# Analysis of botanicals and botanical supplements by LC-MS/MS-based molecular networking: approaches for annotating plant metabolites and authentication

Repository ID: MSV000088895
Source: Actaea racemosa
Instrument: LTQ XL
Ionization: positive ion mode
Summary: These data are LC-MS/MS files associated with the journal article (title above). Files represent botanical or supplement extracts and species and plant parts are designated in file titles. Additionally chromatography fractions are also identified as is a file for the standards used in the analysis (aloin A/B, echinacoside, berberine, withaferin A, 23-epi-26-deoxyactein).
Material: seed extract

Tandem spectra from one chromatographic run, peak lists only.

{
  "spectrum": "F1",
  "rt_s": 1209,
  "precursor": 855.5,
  "data": [[473.4, 2], [491.5, 5], [532.8, 1], [533.4, 9], [549.6, 1], [551.6, 31], [635.6, 2], [647.7, 4], [689.6, 2], [707.6, 19], [725.6, 6], [741.5, 1], [749.6, 5], [751.6, 14], [752.6, 2], [767.6, 59], [769.6, 7], [777.7, 1], [793.7, 3], [795.6, 27], [796.6, 1], [811.6, 100], [812.5, 1], [831.7, 2], [833.3, 1], [837.6, 9], [840.6, 2]]
}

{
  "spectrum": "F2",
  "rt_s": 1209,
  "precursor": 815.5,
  "data": [[287.2, 2], [291.4, 1], [305.1, 2], [309.2, 2], [359.4, 1], [361.5, 1], [379.4, 2], [397.5, 2], [415.5, 10], [433.5, 15], [451.5, 8], [475.4, 8], [493.5, 9], [511.6, 3], [649.8, 1], [657.7, 2], [667.6, 6], [685.7, 1], [693.6, 9], [701.6, 5], [711.6, 16], [719.6, 1], [727.7, 39], [729.6, 3], [737.6, 29], [753.6, 5], [755.6, 77], [771.6, 84], [773.0, 1], [792.2, 1], [797.6, 100], [803.7, 1]]
}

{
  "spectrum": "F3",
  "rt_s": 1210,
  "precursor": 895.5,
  "data": [[551.7, 2], [625.4, 2], [665.2, 1], [667.6, 2], [683.6, 21], [705.6, 2], [707.6, 2], [723.7, 3], [725.6, 41], [747.6, 3], [763.9, 2], [765.0, 3], [765.6, 66], [784.2, 1], [791.5, 2], [807.5, 62], [809.7, 5], [821.6, 2], [829.7, 3], [835.6, 2], [843.8, 2], [851.5, 100], [852.3, 2], [857.0, 2], [866.1, 1], [873.5, 11], [875.7, 2], [877.6, 1], [881.6, 1], [887.2, 1]]
}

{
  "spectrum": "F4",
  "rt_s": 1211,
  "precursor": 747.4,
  "data": [[330.3, 5], [338.4, 5], [377.8, 7], [396.5, 10], [397.5, 15], [433.5, 29], [451.3, 17], [493.5, 31], [511.5, 24], [528.7, 8], [568.8, 10], [614.5, 45], [615.6, 26], [621.4, 7], [622.9, 6], [625.4, 7], [655.7, 9], [661.5, 29], [665.4, 22], [668.7, 15], [669.7, 17], [675.8, 8], [684.7, 6], [685.6, 9], [686.6, 50], [687.6, 42], [688.4, 16], [689.7, 18], [701.6, 11], [702.4, 26], [703.7, 73], [724.6, 7], [727.7, 11], [728.8, 37], [729.7, 100], [732.6, 6]]
}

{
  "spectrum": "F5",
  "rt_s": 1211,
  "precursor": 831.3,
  "data": [[369.3, 4], [395.7, 3], [431.5, 5], [449.5, 3], [509.5, 8], [523.4, 9], [527.7, 21], [629.5, 5], [643.8, 6], [646.8, 4], [663.6, 3], [666.7, 5], [705.3, 5], [725.5, 5], [727.6, 13], [743.5, 5], [745.6, 23], [749.7, 7], [763.8, 3], [768.5, 4], [769.6, 7], [770.8, 3], [771.6, 10], [773.0, 5], [786.9, 35], [787.7, 100], [788.6, 17], [789.6, 6], [793.2, 4], [800.8, 8], [807.7, 7], [810.0, 6], [811.9, 14], [812.7, 7], [813.7, 45], [822.2, 4]]
}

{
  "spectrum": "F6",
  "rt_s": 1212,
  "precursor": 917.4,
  "data": [[623.5, 3], [665.7, 5], [671.4, 4], [699.4, 4], [701.8, 3], [705.4, 11], [728.8, 5], [729.6, 4], [731.5, 5], [747.3, 10], [749.6, 8], [763.5, 10], [771.4, 6], [773.3, 3], [787.6, 18], [790.6, 4], [791.7, 13], [800.7, 3], [805.4, 6], [828.7, 3], [829.6, 7], [831.4, 100], [848.9, 4], [849.7, 3], [852.5, 3], [855.9, 4], [857.6, 11], [871.8, 12], [872.9, 12], [873.5, 38], [874.4, 5], [882.6, 4], [883.8, 8], [894.5, 7], [899.8, 3], [903.0, 5]]
}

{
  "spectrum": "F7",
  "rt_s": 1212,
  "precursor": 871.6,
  "data": [[489.5, 2], [501.4, 2], [507.5, 20], [516.4, 2], [531.5, 17], [549.6, 21], [567.6, 64], [629.6, 2], [663.7, 4], [665.5, 2], [685.8, 5], [705.7, 3], [723.6, 26], [725.5, 2], [727.8, 2], [741.7, 7], [749.8, 2], [753.4, 2], [755.6, 4], [765.6, 16], [767.5, 22], [783.7, 53], [785.6, 6], [793.5, 3], [795.6, 1], [799.7, 2], [809.6, 15], [811.7, 40], [812.7, 3], [827.5, 100], [828.3, 1], [835.6, 3], [837.6, 1], [841.7, 2], [847.7, 3], [853.6, 38]]
}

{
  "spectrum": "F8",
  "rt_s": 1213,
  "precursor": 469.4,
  "data": [[213.1, 2], [229.1, 2], [251.2, 2], [255.2, 2], [257.1, 2], [265.2, 2], [273.2, 3], [277.3, 3], [291.2, 2], [293.2, 4], [295.3, 2], [303.4, 2], [309.3, 2], [311.4, 5], [321.4, 2], [335.5, 4], [337.5, 2], [343.3, 3], [361.3, 4], [363.4, 2], [365.4, 2], [369.4, 2], [375.4, 2], [377.3, 2], [379.3, 12], [381.4, 5], [393.4, 7], [397.3, 17], [399.3, 2], [400.7, 4], [409.3, 2], [411.4, 7], [415.5, 10], [423.6, 2], [433.5, 30], [451.5, 100]]
}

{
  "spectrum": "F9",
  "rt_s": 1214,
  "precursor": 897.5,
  "data": [[587.9, 2], [627.6, 3], [635.6, 2], [667.7, 3], [669.5, 6], [684.6, 2], [685.6, 42], [707.5, 2], [709.3, 3], [713.7, 2], [725.6, 8], [727.6, 39], [743.7, 2], [749.6, 6], [751.3, 2], [766.1, 3], [767.4, 100], [771.8, 2], [788.6, 2], [793.6, 3], [809.4, 55], [811.4, 10], [831.7, 2], [832.7, 2], [837.7, 2], [839.6, 3], [853.5, 58], [859.7, 2], [861.6, 2], [866.0, 2], [873.5, 3], [875.0, 8], [875.7, 4], [879.1, 3], [879.7, 9], [882.7, 2]]
}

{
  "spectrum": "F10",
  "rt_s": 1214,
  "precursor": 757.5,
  "data": [[461.5, 2], [479.5, 4], [521.4, 7], [539.5, 14], [593.6, 13], [611.6, 2], [641.6, 1], [643.5, 2], [653.5, 61], [669.7, 4], [671.6, 6], [695.5, 3], [697.6, 37], [713.6, 100], [725.6, 2], [739.6, 2]]
}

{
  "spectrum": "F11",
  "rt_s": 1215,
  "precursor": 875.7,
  "data": [[535.5, 4], [551.6, 1], [552.6, 2], [553.6, 10], [569.6, 3], [570.6, 5], [571.6, 5], [709.7, 3], [727.7, 3], [745.7, 2], [769.6, 48], [771.7, 2], [787.7, 36], [788.8, 1], [789.7, 3], [813.7, 81], [814.5, 1], [815.6, 1], [831.7, 91], [857.6, 100]]
}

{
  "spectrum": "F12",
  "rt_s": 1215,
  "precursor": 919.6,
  "data": [[536.6, 4], [551.5, 15], [569.5, 20], [657.5, 1], [665.7, 2], [667.5, 2], [699.5, 2], [707.7, 4], [717.6, 2], [725.7, 2], [745.7, 1], [747.5, 6], [751.5, 6], [757.5, 1], [765.6, 1], [784.9, 1], [787.8, 2], [789.5, 9], [793.5, 6], [815.5, 3], [831.5, 2], [833.5, 100], [845.4, 1], [851.4, 2], [856.5, 1], [857.6, 8], [867.9, 2], [875.0, 7], [875.6, 44], [876.7, 4], [883.6, 2], [886.8, 1], [896.3, 1], [897.2, 5], [901.7, 12], [902.6, 1]]
}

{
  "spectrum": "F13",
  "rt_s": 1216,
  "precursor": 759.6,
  "data": [[505.6, 7], [521.3, 1], [523.7, 7], [541.2, 5], [541.8, 5], [594.4, 1], [595.6, 5], [613.2, 1], [637.7, 6], [641.7, 1], [645.6, 1], [653.7, 3], [654.8, 3], [655.7, 31], [671.9, 1], [681.6, 1], [697.6, 23], [698.6, 2], [699.5, 17], [701.6, 66], [702.6, 1], [713.7, 2], [715.6, 100], [732.7, 1], [741.5, 38], [749.4, 1], [750.5, 1]]
}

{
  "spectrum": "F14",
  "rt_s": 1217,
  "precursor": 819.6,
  "data": [[241.6, 2], [305.2, 4], [306.6, 3], [379.3, 2], [399.4, 2], [417.5, 3], [418.5, 3], [419.6, 3], [435.5, 5], [436.5, 11], [437.5, 6], [477.7, 4], [478.8, 2], [479.6, 3], [495.5, 3], [496.4, 2], [497.7, 2], [565.6, 2], [636.7, 2], [715.5, 6], [741.6, 6], [750.5, 3], [751.6, 6], [757.7, 27], [758.8, 15], [759.6, 100], [760.6, 2], [761.7, 3], [775.7, 34], [781.4, 3], [782.6, 3], [783.6, 11], [790.8, 3], [797.3, 5], [801.6, 73], [802.4, 2]]
}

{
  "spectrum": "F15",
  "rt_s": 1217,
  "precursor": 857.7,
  "data": [[491.5, 1], [492.6, 2], [493.5, 2], [535.6, 5], [551.5, 10], [552.6, 16], [553.5, 21], [649.7, 5], [667.7, 1], [698.7, 1], [699.7, 3], [707.6, 3], [708.6, 5], [709.6, 23], [725.6, 1], [726.8, 2], [727.6, 6], [735.6, 2], [742.6, 2], [743.6, 4], [751.5, 5], [752.5, 3], [753.6, 19], [767.7, 3], [768.9, 9], [769.7, 56], [770.6, 2], [771.6, 4], [779.7, 2], [795.5, 5], [796.9, 3], [797.6, 15], [811.8, 5], [813.5, 100], [814.5, 2], [839.6, 8]]
}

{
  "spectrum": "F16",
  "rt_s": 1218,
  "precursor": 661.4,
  "data": [[311.2, 6], [325.3, 11], [331.2, 9], [345.4, 4], [349.7, 6], [369.3, 10], [379.6, 6], [385.2, 12], [397.8, 11], [431.1, 6], [433.6, 14], [448.9, 9], [451.3, 46], [455.8, 20], [479.4, 6], [493.6, 14], [503.6, 4], [509.6, 8], [511.6, 22], [547.8, 20], [550.0, 10], [565.5, 7], [566.7, 18], [575.7, 6], [583.7, 9], [599.8, 4], [601.5, 70], [602.7, 18], [603.3, 8], [615.8, 10], [625.7, 18], [631.9, 7], [642.5, 42], [643.6, 100], [647.6, 14], [661.5, 4]]
}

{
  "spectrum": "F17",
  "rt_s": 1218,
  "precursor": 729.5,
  "data": [[415.7, 1], [433.4, 2], [451.6, 3], [475.6, 1], [493.6, 7], [511.5, 3], [607.6, 2], [625.6, 5], [643.7, 4], [651.6, 7], [667.6, 5], [669.6, 26], [685.6, 100], [711.6, 49]]
}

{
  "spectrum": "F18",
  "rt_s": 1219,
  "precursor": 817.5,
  "data": [[287.1, 2], [305.2, 2], [309.4, 2], [361.2, 2], [379.5, 2], [381.4, 3], [399.4, 2], [417.5, 13], [433.3, 2], [434.4, 2], [435.4, 17], [452.5, 2], [453.6, 4], [477.5, 5], [495.6, 6], [599.5, 2], [669.6, 4], [695.6, 4], [703.6, 3], [712.6, 2], [713.7, 6], [717.7, 2], [721.6, 1], [728.5, 3], [729.6, 9], [738.7, 3], [739.6, 13], [755.5, 2], [757.0, 9], [757.6, 100], [771.8, 3], [772.8, 8], [773.7, 36], [785.6, 3], [798.9, 2], [799.7, 17]]
}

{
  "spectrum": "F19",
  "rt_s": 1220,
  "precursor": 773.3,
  "data": [[451.6, 4], [469.7, 3], [476.4, 2], [493.6, 2], [494.6, 4], [495.6, 2], [536.6, 4], [537.5, 1], [553.7, 2], [554.6, 5], [555.5, 2], [608.7, 2], [623.4, 1], [626.7, 1], [642.1, 2], [667.6, 6], [668.6, 40], [669.5, 14], [685.6, 2], [686.7, 3], [687.5, 3], [711.8, 10], [712.5, 82], [713.6, 23], [715.8, 2], [728.6, 100], [729.6, 39], [742.6, 1], [743.5, 2], [749.9, 2], [754.7, 2], [755.6, 11]]
}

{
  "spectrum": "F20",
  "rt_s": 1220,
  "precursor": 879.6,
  "data": [[492.6, 2], [493.5, 2], [532.7, 1], [533.6, 1], [552.6, 1], [665.8, 11], [666.8, 18], [667.6, 59], [689.6, 4], [706.6, 3], [707.6, 10], [708.5, 3], [709.7, 14], [747.5, 11], [748.7, 25], [749.5, 100], [767.6, 3], [770.1, 2], [789.5, 2], [791.3, 13], [792.8, 4], [793.6, 10], [811.5, 8], [812.8, 4], [813.7, 3], [814.6, 2], [819.6, 3], [833.9, 2], [834.9, 5], [835.6, 47], [855.7, 4], [856.8, 10], [857.6, 7], [858.7, 4], [861.5, 2], [872.8, 2]]
}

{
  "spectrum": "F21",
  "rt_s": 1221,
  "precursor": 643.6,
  "data": [[191.4, 1], [261.4, 1], [266.9, 1], [317.5, 1], [323.3, 3], [341.2, 2], [355.6, 2], [357.4, 2], [367.4, 2], [375.4, 4], [395.3, 4], [415.4, 13], [433.5, 12], [451.5, 19], [469.7, 1], [470.9, 1], [475.5, 3], [493.4, 13], [494.3, 1], [509.5, 2], [511.6, 6], [518.7, 2], [527.5, 13], [528.7, 3], [529.6, 2], [553.7, 2], [565.5, 21], [567.4, 1], [571.5, 2], [583.6, 100], [584.2, 1], [613.6, 2], [624.2, 1], [625.6, 35], [629.0, 3], [643.8, 10]]
}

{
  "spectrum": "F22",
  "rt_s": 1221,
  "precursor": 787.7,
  "data": [[473.5, 2], [491.5, 2], [509.5, 2], [533.6, 3], [536.6, 1], [551.5, 20], [569.6, 56], [605.7, 1], [623.6, 1], [665.6, 9], [683.6, 17], [701.7, 1], [709.6, 15], [725.6, 49], [727.6, 17], [743.6, 100], [769.6, 92]]
}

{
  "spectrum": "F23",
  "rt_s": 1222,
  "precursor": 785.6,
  "data": [[475.7, 3], [507.5, 3], [531.5, 6], [534.5, 1], [535.5, 6], [549.5, 9], [567.5, 12], [607.6, 11], [621.7, 1], [627.7, 4], [663.7, 3], [667.6, 16], [671.4, 1], [681.7, 12], [697.5, 1], [699.5, 3], [707.6, 4], [723.7, 21], [725.6, 100], [727.8, 2], [741.7, 54], [752.8, 1], [767.6, 40], [785.8, 1]]
}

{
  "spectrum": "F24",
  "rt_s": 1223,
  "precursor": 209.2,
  "data": [[68.8, 2], [80.7, 4], [82.8, 5], [92.8, 2], [94.9, 1], [96.8, 3], [107.0, 6], [108.9, 1], [111.0, 5], [121.0, 2], [122.9, 2], [125.0, 12], [135.0, 14], [136.8, 10], [147.0, 1], [148.9, 4], [150.9, 12], [153.0, 22], [163.2, 2], [165.0, 2], [167.0, 4], [168.0, 2], [175.0, 1], [177.1, 1], [181.2, 2], [191.2, 3], [193.0, 100], [194.2, 10], [209.2, 19]]
}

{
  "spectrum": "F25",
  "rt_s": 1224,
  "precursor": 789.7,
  "data": [[553.3, 3], [569.7, 2], [570.8, 7], [571.6, 8], [667.7, 4], [685.7, 8], [703.6, 5], [711.6, 5], [727.7, 54], [729.6, 5], [730.5, 1], [743.5, 1], [745.5, 92], [746.4, 1], [771.6, 100], [774.8, 2]]
}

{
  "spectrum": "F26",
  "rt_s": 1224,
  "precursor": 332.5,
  "data": [[114.9, 2], [116.9, 7], [118.9, 82], [119.5, 1], [136.0, 7], [164.0, 9], [212.2, 100], [214.3, 25], [240.3, 33], [241.3, 2], [296.4, 1]]
}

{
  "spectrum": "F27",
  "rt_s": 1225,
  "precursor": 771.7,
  "data": [[475.5, 3], [493.6, 6], [513.6, 1], [535.5, 3], [553.7, 5], [607.6, 6], [625.6, 5], [667.7, 31], [685.6, 2], [711.6, 100], [727.7, 46], [749.2, 2], [753.7, 2], [771.6, 1]]
}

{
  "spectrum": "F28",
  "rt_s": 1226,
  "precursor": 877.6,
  "data": [[491.5, 1], [531.5, 2], [551.5, 2], [555.7, 1], [647.6, 1], [665.6, 47], [667.6, 3], [668.5, 1], [687.6, 3], [705.7, 7], [707.6, 19], [729.6, 1], [747.5, 100], [749.5, 3], [750.6, 2], [765.7, 2], [771.6, 2], [787.7, 1], [789.6, 17], [791.4, 7], [809.7, 2], [815.6, 4], [817.5, 2], [831.7, 2], [833.6, 31], [835.6, 1], [855.0, 1], [855.8, 3], [857.8, 4], [858.7, 2], [859.7, 9]]
}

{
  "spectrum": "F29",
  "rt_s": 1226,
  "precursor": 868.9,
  "data": [[607.6, 2], [667.6, 42], [668.7, 8], [684.8, 2], [706.4, 1], [707.6, 3], [708.7, 3], [709.6, 4], [749.5, 4], [759.9, 1], [769.8, 2], [781.7, 2], [782.4, 4], [802.6, 2], [803.7, 2], [809.8, 1], [813.6, 13], [814.5, 3], [824.6, 12], [835.5, 15], [836.6, 2], [846.8, 15], [854.7, 1], [855.9, 4], [857.6, 100], [858.6, 21], [859.7, 2]]
}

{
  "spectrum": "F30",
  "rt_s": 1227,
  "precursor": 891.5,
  "data": [[551.7, 5], [569.7, 4], [587.4, 5], [667.6, 5], [701.7, 5], [749.9, 4], [761.1, 5], [761.8, 4], [774.0, 6], [781.9, 6], [783.7, 5], [792.8, 4], [796.5, 5], [804.0, 26], [805.0, 15], [806.0, 12], [813.6, 4], [817.0, 13], [817.8, 4], [825.5, 20], [826.3, 49], [831.5, 19], [835.5, 13], [836.5, 19], [837.8, 4], [839.1, 5], [847.2, 91], [848.3, 13], [857.3, 5], [858.7, 7], [869.3, 100], [873.7, 5], [877.5, 5], [879.7, 14], [880.6, 13], [881.5, 6]]
}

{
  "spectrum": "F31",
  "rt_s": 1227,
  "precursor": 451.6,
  "data": [[211.2, 3], [236.7, 2], [239.3, 2], [277.3, 3], [279.2, 3], [291.3, 3], [293.2, 4], [305.4, 4], [307.4, 3], [317.3, 4], [319.3, 3], [321.4, 2], [323.4, 6], [325.3, 4], [329.4, 2], [331.3, 3], [335.4, 3], [337.4, 3], [349.5, 4], [361.4, 5], [363.3, 4], [371.5, 3], [373.5, 2], [375.6, 3], [377.5, 20], [379.4, 9], [381.4, 2], [387.5, 4], [389.5, 4], [391.4, 3], [397.5, 3], [405.4, 7], [407.3, 4], [415.5, 20], [423.7, 8], [433.4, 100]]
}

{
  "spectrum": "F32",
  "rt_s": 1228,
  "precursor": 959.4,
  "data": [[607.7, 1], [689.6, 5], [731.5, 2], [747.6, 5], [761.0, 2], [771.5, 3], [775.6, 9], [787.7, 2], [805.3, 1], [815.5, 12], [829.4, 15], [833.5, 4], [853.6, 1], [857.0, 1], [857.6, 17], [858.7, 2], [871.5, 6], [873.5, 79], [876.4, 2], [883.8, 1], [894.6, 2], [899.5, 8], [901.4, 100], [915.5, 36], [916.8, 3], [924.7, 2], [930.0, 2], [937.5, 5], [941.5, 3]]
}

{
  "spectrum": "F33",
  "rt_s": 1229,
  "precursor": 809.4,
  "data": [[453.5, 1], [489.5, 1], [583.6, 1], [589.5, 2], [591.7, 4], [623.6, 7], [625.6, 46], [633.5, 18], [641.6, 4], [647.6, 4], [663.5, 1], [665.6, 8], [667.8, 2], [683.7, 88], [687.5, 2], [693.1, 1], [703.7, 1], [705.6, 18], [707.4, 5], [713.0, 2], [721.3, 2], [723.6, 73], [749.7, 6], [757.3, 1], [765.5, 100], [790.3, 1], [792.8, 1], [794.3, 3], [798.2, 2]]
}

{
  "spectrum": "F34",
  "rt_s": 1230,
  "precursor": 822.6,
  "data": [[436.6, 7], [491.3, 12], [578.8, 3], [624.7, 9], [646.1, 4], [690.6, 6], [695.7, 12], [708.6, 7], [727.8, 10], [729.3, 9], [734.0, 8], [735.2, 10], [736.6, 7], [750.3, 6], [752.1, 10], [754.8, 5], [763.6, 3], [765.4, 25], [770.8, 9], [773.8, 4], [778.3, 10], [779.1, 12], [783.7, 5], [785.7, 9], [786.9, 7], [787.6, 100], [788.5, 16], [789.5, 10], [790.8, 3], [792.1, 12], [800.7, 10], [801.3, 23], [807.9, 11], [810.6, 35], [813.4, 32], [814.4, 4]]
}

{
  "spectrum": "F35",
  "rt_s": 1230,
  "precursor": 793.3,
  "data": [[609.7, 1], [613.9, 1], [625.6, 2], [647.6, 6], [667.5, 13], [705.7, 2], [707.6, 100], [711.8, 1], [724.7, 2], [725.7, 2], [727.5, 8], [728.7, 5], [730.6, 3], [733.5, 5], [735.4, 1], [749.3, 35], [770.3, 4], [772.7, 2], [774.5, 5], [775.5, 3], [776.9, 1], [781.3, 1]]
}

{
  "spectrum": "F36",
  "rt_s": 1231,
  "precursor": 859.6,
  "data": [[493.7, 2], [494.6, 1], [495.6, 1], [535.7, 3], [536.7, 6], [537.5, 6], [553.7, 2], [554.6, 5], [555.6, 6], [649.6, 2], [650.6, 2], [651.6, 6], [701.6, 2], [709.7, 6], [710.8, 12], [711.7, 29], [713.8, 1], [727.6, 2], [728.7, 2], [729.7, 10], [745.6, 2], [753.5, 2], [754.6, 3], [755.6, 21], [769.7, 6], [770.8, 12], [771.7, 74], [772.8, 2], [773.6, 5], [799.5, 19], [813.6, 6], [814.9, 12], [815.7, 100], [816.7, 1], [841.7, 2]]
}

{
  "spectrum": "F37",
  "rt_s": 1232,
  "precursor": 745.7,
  "data": [[267.2, 7], [441.4, 6], [442.4, 1], [567.5, 3], [607.6, 4], [613.5, 36], [614.6, 8], [625.6, 4], [627.0, 2], [627.6, 10], [628.7, 2], [667.6, 32], [668.7, 6], [685.6, 100], [686.6, 15], [687.6, 8], [688.7, 2], [701.7, 2], [727.6, 49], [728.7, 3], [745.6, 2]]
}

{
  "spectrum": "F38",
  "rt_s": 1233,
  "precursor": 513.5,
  "data": [[159.0, 1], [177.1, 2], [195.0, 1], [239.2, 3], [241.4, 1], [257.2, 4], [259.2, 5], [281.3, 1], [285.2, 2], [287.5, 1], [329.5, 1], [339.2, 2], [351.4, 1], [353.4, 1], [355.5, 1], [361.3, 2], [363.4, 3], [365.3, 1], [377.6, 2], [379.4, 3], [381.3, 38], [389.7, 1], [397.1, 4], [397.8, 2], [399.4, 13], [407.4, 2], [413.8, 1], [417.5, 15], [425.6, 2], [435.4, 100], [440.0, 2], [445.0, 1], [453.4, 96], [455.4, 2], [477.5, 4], [495.4, 67]]
}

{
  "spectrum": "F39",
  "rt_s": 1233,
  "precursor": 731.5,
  "data": [[219.3, 2], [309.4, 3], [347.4, 2], [379.3, 2], [381.3, 4], [399.4, 6], [417.5, 28], [435.4, 43], [453.5, 12], [470.5, 2], [477.2, 9], [493.7, 4], [494.5, 2], [495.5, 15], [511.5, 2], [512.7, 3], [513.6, 2], [599.6, 2], [617.5, 2], [627.6, 5], [635.6, 3], [642.5, 3], [644.0, 3], [645.7, 2], [652.9, 3], [653.6, 14], [669.6, 7], [671.5, 100], [685.4, 4], [686.7, 5], [687.7, 76], [695.1, 2], [713.1, 2], [713.8, 9], [719.9, 3], [731.7, 3]]
}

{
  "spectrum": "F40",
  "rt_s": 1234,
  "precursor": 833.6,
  "data": [[493.6, 6], [494.6, 9], [511.4, 20], [523.2, 7], [565.5, 8], [682.9, 8], [684.7, 7], [703.6, 17], [715.5, 7], [741.6, 6], [744.7, 9], [747.6, 38], [755.6, 9], [760.4, 9], [769.4, 8], [771.6, 37], [773.4, 12], [774.7, 9], [782.2, 24], [782.9, 12], [787.6, 16], [789.6, 100], [790.6, 65], [791.7, 38], [792.7, 25], [793.3, 11], [797.4, 9], [804.1, 10], [804.9, 17], [810.2, 12], [811.2, 12], [811.8, 10], [815.7, 85], [819.0, 14], [829.2, 18], [833.7, 20]]
}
